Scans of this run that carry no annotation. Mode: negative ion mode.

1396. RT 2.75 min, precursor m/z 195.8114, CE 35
-----
160.842   1.00,
195.811   0.26,
113.021   0.04,
89.021   0.03
-----

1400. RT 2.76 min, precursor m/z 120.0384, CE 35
-----
76.048   1.00,
120.038   0.23,
101.021   0.05,
102.027   0.03
-----

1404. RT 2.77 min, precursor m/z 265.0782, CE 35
-----
121.044   1.00,
77.054   0.31,
176.979   0.07,
117.935   0.05,
148.984   0.05,
220.968   0.05,
102.027   0.04,
192.974   0.04,
132.989   0.03,
193.981   0.03
-----

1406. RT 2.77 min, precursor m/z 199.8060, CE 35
-----
162.839   1.00,
164.835   0.90,
199.804   0.41,
99.925   0.06,
180.902   0.05,
154.136   0.04,
59.014   0.04,
51.032   0.03
-----

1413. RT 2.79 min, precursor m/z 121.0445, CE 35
-----
77.054   1.00,
121.044   0.23,
102.027   0.07
-----

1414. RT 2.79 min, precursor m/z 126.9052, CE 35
-----
126.904   1.00,
80.917   0.04,
83.050   0.03,
55.019   0.02,
82.946   0.02,
112.149   0.02,
92.033   0.02,
110.108   0.02
-----

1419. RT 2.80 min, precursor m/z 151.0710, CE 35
-----
88.067   1.00,
106.077   0.95,
151.070   0.36,
86.051   0.35,
88.988   0.06,
109.040   0.05,
133.060   0.04,
82.030   0.03,
107.050   0.03,
123.056   0.03,
123.045   0.03,
108.045   0.03
-----

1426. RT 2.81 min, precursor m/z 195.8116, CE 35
-----
160.842   1.00,
195.811   0.18,
113.021   0.05
-----

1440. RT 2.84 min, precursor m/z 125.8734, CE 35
-----
125.873   1.00,
55.019   0.28,
50.906   0.24,
111.017   0.23
-----

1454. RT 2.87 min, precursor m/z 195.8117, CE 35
-----
160.842   1.00,
195.811   0.28,
113.021   0.04,
89.021   0.03
-----

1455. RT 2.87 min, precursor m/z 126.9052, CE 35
-----
126.904   1.00,
83.050   0.04,
80.917   0.03,
55.019   0.03,
99.008   0.02,
63.961   0.02,
55.982   0.01
-----

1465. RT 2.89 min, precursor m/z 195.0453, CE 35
-----
160.842   1.00,
113.021   0.23,
114.027   0.20,
89.021   0.16,
130.992   0.15,
104.929   0.12,
88.015   0.12,
88.048   0.07,
132.935   0.07,
112.015   0.07,
195.044   0.06,
60.053   0.04,
96.969   0.04,
171.887   0.03
-----

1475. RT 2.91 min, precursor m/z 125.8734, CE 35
-----
125.873   1.00,
64.019   0.29,
112.119   0.25,
93.053   0.22,
102.086   0.22
-----

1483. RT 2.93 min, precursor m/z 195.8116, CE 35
-----
160.842   1.00,
195.811   0.24,
89.021   0.04,
113.021   0.03
-----

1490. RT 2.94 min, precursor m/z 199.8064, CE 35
-----
162.838   1.00,
164.835   0.89,
199.804   0.55,
93.909   0.15,
137.898   0.14,
109.903   0.10,
114.951   0.09,
110.911   0.06,
61.013   0.04,
142.946   0.04
-----

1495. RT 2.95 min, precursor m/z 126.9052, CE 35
-----
126.905   1.00,
80.916   0.05,
83.050   0.04,
55.019   0.03,
81.034   0.01
-----

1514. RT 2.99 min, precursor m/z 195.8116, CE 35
-----
160.842   1.00,
195.811   0.33,
113.021   0.05,
114.027   0.04,
89.021   0.03
-----

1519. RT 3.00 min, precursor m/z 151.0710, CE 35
-----
88.067   1.00,
106.077   0.89,
86.051   0.39,
151.070   0.31,
88.988   0.07,
107.050   0.05,
82.030   0.04,
133.060   0.04,
118.899   0.04,
123.056   0.04,
109.040   0.03
-----

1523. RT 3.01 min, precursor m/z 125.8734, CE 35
-----
125.873   1.00,
126.019   0.85,
126.030   0.56,
125.035   0.49
-----

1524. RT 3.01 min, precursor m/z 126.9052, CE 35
-----
126.904   1.00,
80.916   0.05,
83.050   0.04,
55.019   0.03,
99.008   0.02,
82.988   0.02
-----

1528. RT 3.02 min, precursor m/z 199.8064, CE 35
-----
164.835   1.00,
162.838   0.94,
199.804   0.49,
93.909   0.22,
109.903   0.20,
137.898   0.11,
115.951   0.09,
59.014   0.06,
105.861   0.06,
112.003   0.05,
182.126   0.05,
99.925   0.05,
114.951   0.05
-----

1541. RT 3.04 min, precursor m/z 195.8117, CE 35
-----
160.841   1.00,
195.810   0.30,
113.021   0.06,
89.021   0.05,
114.027   0.04
-----

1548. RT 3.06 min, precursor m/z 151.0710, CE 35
-----
88.067   1.00,
106.077   0.99,
151.070   0.42,
86.051   0.34,
88.988   0.07,
107.050   0.05,
123.056   0.05,
109.040   0.04,
118.899   0.04
-----

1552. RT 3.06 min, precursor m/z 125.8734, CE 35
-----
125.873   1.00,
55.019   0.47,
117.992   0.37
-----

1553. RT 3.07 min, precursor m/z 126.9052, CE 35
-----
126.904   1.00,
83.050   0.03,
80.917   0.03,
83.013   0.02,
81.114   0.02,
55.019   0.01
-----

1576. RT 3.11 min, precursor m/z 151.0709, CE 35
-----
88.067   1.00,
106.077   1.00,
86.051   0.39,
151.070   0.36,
88.988   0.07,
107.050   0.04,
109.040   0.04,
123.045   0.04,
112.923   0.03,
60.993   0.03,
82.030   0.03
-----

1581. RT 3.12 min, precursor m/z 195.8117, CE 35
-----
160.842   1.00,
195.811   0.36,
113.021   0.06,
114.027   0.03
-----

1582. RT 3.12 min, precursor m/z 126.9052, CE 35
-----
126.905   1.00,
83.050   0.03,
80.916   0.03,
55.019   0.02,
89.084   0.02,
89.975   0.02,
89.003   0.01,
114.880   0.01,
59.984   0.01
-----

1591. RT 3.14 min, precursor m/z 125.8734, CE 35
-----
125.873   1.00,
63.950   0.33,
64.924   0.30
-----

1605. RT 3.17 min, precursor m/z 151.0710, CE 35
-----
88.067   1.00,
106.077   0.95,
151.070   0.41,
86.051   0.40,
88.988   0.08,
107.050   0.06,
82.030   0.05,
109.040   0.04,
123.056   0.04,
78.986   0.04,
59.961   0.03
-----

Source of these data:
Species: Homo sapiens
Acquired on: Thermo Orbitrap Fusion Lumos Tribrid
Preparation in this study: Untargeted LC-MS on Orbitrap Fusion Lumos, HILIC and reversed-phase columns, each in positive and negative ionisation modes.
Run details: method: reversed-phase negative mode; clinical group: leukemia; material: pre-infusion CD19 CAR-T cells; sample source: CAR-T cells; outcome: Short term responders
Data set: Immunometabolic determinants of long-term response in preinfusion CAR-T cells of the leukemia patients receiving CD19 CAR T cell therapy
